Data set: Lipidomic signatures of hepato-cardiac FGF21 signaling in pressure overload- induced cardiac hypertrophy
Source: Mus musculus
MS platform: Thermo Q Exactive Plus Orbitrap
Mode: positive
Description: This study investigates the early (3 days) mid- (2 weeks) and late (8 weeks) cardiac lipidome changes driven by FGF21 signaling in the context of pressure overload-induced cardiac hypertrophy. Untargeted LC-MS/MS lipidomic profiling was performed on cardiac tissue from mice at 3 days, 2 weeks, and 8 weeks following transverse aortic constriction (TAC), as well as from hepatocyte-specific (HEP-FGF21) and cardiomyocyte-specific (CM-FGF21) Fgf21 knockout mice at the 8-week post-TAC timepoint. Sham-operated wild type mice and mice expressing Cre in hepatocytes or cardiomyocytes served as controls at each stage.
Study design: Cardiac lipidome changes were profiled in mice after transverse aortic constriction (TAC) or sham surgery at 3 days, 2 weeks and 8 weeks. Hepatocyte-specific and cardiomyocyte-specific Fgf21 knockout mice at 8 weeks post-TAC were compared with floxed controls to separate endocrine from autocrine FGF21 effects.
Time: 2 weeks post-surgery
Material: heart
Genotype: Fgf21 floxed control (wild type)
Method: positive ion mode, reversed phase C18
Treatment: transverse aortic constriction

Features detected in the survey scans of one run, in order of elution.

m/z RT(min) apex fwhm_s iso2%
827.6986 13.72 5.3e6 8 14
664.5877 13.75 3.0e6 6 -
801.6788 13.77 1.8e8 6 10
823.6647 13.77 4.3e6 10 12
184.0731 13.77 2.1e6 8 -
830.6622 13.79 2.2e6 10 -
608.5987 13.89 9.8e6 7 -
590.5879 13.89 5.5e6 7 -
798.6828 13.92 4.0e6 5 -
750.5594 13.95 8.7e6 38 13
764.5748 13.95 5.5e6 38 13
758.6066 13.95 2.3e6 8 -
663.4539 13.95 2.1e6 59 11
647.4593 13.96 3.1e7 5 11
634.6146 13.96 1.7e7 5 10
616.6037 13.96 8.5e6 5 8
721.7189 13.96 3.0e6 5 -
735.7344 13.96 2.1e6 7 -
692.6669 13.96 2.0e6 5 -
815.6942 14.04 1.9e8 6 10
837.6803 14.04 4.4e6 11 13
184.0731 14.04 2.0e6 6 -
744.5930 14.06 6.6e6 5 14
727.5662 14.06 4.2e6 5 -
818.6626 14.06 2.2e6 8 14
844.6778 14.09 4.4e6 11 13
648.6293 14.14 3.0e7 7 -
630.6183 14.14 1.6e7 7 -
735.7341 14.14 5.0e6 7 -
706.6825 14.14 2.7e6 7 -
670.6109 14.14 2.1e6 7 -
622.6139 14.17 5.1e7 6 10
604.6033 14.17 2.7e7 6 -
709.7186 14.17 8.5e6 6 -
723.7340 14.17 6.1e6 6 -
680.6667 14.17 4.6e6 6 -
644.5953 14.17 3.3e6 6 -
812.6982 14.20 4.9e6 5 -
852.6481 14.21 2.4e6 6 14
870.6949 14.23 4.2e6 8 16
648.6300 14.24 2.1e7 4 11
630.6194 14.24 1.0e7 4 10
735.7348 14.24 3.6e6 4 -
749.7503 14.24 2.7e6 4 14
670.6120 14.24 2.7e6 4 8
706.6830 14.24 2.2e6 4 13
824.6560 14.32 5.3e6 6 18
829.7160 14.32 5.0e6 7 14
636.6293 14.42 4.1e7 6 10
618.6187 14.42 2.1e7 6 9
723.7342 14.42 8.4e6 6 -
658.6106 14.42 6.0e6 4 -
737.7494 14.42 4.1e6 4 -
814.6657 14.45 5.3e8 5 -
816.6747 14.45 8.5e7 5 -
197.0805 14.45 2.8e7 5 -
819.6229 14.45 2.5e7 5 -
797.6453 14.45 6.7e6 5 19
795.6296 14.45 3.9e6 7 -
812.6569 14.45 2.6e6 7 -
872.7104 14.62 2.4e6 12 17
751.7650 14.65 4.5e6 4 13
830.6629 14.65 3.3e6 6 13
708.6978 14.65 3.2e6 4 -
709.7183 14.65 2.1e6 6 -
650.6446 14.68 4.1e7 6 11
632.6347 14.68 2.1e7 6 9
737.7498 14.68 7.5e6 6 13
699.5958 14.69 2.1e6 5 -
812.6491 14.79 7.1e8 6 19
795.6279 14.79 3.7e8 6 17
197.0805 14.79 6.6e7 6 -
854.7002 14.79 3.5e7 6 19
840.6843 14.79 1.6e7 6 18
467.3147 14.79 1.1e7 6 -
855.6850 14.79 1.0e7 6 -
645.4874 14.79 9.6e6 6 -
399.2521 14.79 9.5e6 6 -
535.3775 14.79 9.2e6 6 -
603.4399 14.79 8.8e6 6 -
713.5499 14.79 8.4e6 6 -
854.6827 14.79 8.3e6 7 -
577.4243 14.79 7.4e6 6 -
455.3146 14.79 6.9e6 6 -
1464.9880 14.79 6.5e6 9 -
896.7476 14.79 6.5e6 7 21
597.4879 14.79 6.3e6 9 -
441.2989 14.79 6.2e6 6 -
882.7323 14.79 6.1e6 6 21
817.6079 14.79 4.7e6 7 -
1447.9613 14.79 4.5e6 8 -
671.5028 14.79 4.3e6 6 -
237.1116 14.79 3.9e6 6 -
826.6684 14.79 2.4e6 6 -
251.1272 14.79 2.2e6 6 -
839.6647 14.82 7.4e6 6 32
853.6805 14.82 6.2e6 6 -
868.7162 14.82 4.5e6 6 26
647.5034 14.85 7.7e7 8 11
1497.9769 14.85 1.3e7 8 18
